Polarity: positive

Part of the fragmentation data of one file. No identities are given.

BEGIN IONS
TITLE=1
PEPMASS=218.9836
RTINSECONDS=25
218.9837 100
END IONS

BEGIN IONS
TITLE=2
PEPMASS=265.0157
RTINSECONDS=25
265.0156 100
END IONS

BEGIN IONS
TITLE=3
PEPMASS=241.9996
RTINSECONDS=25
241.9996 100
END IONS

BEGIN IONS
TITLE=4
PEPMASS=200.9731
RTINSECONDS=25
200.9731 100
END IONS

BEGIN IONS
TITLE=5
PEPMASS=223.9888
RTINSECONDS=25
223.9888 100
END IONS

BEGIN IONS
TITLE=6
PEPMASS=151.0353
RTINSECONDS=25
151.0354 100
END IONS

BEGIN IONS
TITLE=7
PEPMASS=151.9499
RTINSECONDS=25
149.9530 100
151.9499 63
END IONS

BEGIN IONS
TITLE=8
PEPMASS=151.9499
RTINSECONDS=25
107.9603 100
129.0205 71
101.0256 28
111.0099 19
83.0150 14
128.0195 14
69.9836 9
87.9940 9
100.0248 8
106.0045 7
147.0311 6
119.0362 5
82.0144 5
110.0091 4
68.9829 4
86.9934 4
84.9445 4
59.0739 3
105.0038 3
58.0660 3
100.9393 2
END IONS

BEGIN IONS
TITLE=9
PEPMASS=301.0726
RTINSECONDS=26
301.0726 100
END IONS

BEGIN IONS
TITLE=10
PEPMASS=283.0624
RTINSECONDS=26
283.0625 100
END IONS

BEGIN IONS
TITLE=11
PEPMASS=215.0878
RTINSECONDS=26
215.0878 100
END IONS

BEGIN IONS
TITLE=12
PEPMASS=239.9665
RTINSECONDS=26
239.9665 100
END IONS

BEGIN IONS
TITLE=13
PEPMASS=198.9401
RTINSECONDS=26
198.9400 100
END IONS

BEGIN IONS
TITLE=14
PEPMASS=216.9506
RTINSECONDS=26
216.9505 100
END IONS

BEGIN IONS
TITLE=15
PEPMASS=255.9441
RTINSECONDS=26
255.9440 100
END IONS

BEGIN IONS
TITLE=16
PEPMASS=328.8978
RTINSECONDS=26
328.8977 100
END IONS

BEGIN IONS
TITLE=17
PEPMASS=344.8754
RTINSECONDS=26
344.8753 100
END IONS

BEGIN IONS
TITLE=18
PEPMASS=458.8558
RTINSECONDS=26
458.8557 100
END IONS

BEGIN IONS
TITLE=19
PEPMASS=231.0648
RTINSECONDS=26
231.0649 100
END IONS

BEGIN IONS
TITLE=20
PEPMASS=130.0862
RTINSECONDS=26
130.0863 100
END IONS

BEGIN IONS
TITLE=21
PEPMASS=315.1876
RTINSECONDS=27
315.1876 100
END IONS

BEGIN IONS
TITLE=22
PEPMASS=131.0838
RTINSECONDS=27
130.0864 100
131.0897 7
END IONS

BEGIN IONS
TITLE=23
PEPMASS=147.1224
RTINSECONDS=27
147.1224 100
END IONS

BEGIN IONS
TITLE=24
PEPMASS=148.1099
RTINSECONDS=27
147.1130 100
148.1160 6
END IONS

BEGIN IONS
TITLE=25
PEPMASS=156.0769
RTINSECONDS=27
156.0769 100
155.0793 4
END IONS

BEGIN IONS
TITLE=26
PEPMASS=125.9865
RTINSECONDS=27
125.9865 100
END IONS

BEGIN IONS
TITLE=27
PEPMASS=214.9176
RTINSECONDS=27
214.9177 100
END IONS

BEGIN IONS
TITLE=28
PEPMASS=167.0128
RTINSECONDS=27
167.0129 100
END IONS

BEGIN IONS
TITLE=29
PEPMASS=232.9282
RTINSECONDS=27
232.9283 100
END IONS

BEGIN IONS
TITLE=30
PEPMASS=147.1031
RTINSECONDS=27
147.1031 100
END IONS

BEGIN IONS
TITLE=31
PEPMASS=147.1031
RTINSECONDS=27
84.0815 100
130.0865 20
84.0451 15
130.0502 6
END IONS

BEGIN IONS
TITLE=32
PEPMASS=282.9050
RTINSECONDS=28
282.9050 100
279.9108 8
END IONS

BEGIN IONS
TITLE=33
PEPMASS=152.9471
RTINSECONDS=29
152.9471 100
149.9529 33
END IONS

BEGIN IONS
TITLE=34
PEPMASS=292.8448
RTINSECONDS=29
290.8468 100
292.8448 29
END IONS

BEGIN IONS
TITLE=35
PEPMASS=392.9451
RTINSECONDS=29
390.9467 100
392.9450 29
END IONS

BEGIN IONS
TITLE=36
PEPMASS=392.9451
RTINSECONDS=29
223.0251 100
225.0232 95
209.0091 7
308.9835 6
207.0511 3
209.0500 3
306.9869 3
END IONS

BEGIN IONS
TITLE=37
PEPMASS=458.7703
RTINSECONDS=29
458.7703 100
END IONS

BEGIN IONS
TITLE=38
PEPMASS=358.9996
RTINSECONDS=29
358.9997 100
END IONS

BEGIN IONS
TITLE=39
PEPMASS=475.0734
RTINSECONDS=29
475.0734 100
END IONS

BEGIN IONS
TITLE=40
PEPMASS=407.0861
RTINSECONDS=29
407.0860 100
END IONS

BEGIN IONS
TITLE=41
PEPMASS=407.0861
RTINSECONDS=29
223.0247 100
407.0860 2
END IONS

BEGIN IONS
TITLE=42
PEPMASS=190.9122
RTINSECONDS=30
190.9123 100
END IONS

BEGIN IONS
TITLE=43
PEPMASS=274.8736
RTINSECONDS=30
274.8737 100
END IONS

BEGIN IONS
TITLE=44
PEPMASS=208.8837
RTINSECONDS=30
206.8857 100
208.8837 21
END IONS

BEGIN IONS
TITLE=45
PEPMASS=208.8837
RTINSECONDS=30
124.9229 100
122.9249 52
END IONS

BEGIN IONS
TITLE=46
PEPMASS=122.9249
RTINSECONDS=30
122.9249 100
END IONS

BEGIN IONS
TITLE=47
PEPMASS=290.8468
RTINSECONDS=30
290.8468 100
END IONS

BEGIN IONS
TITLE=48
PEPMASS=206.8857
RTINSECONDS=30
122.9248 100
END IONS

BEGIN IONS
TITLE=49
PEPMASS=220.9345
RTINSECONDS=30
220.9345 100
END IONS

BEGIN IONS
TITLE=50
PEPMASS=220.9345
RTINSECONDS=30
90.9772 100
END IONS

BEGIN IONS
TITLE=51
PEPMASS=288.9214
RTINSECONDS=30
288.9216 100
END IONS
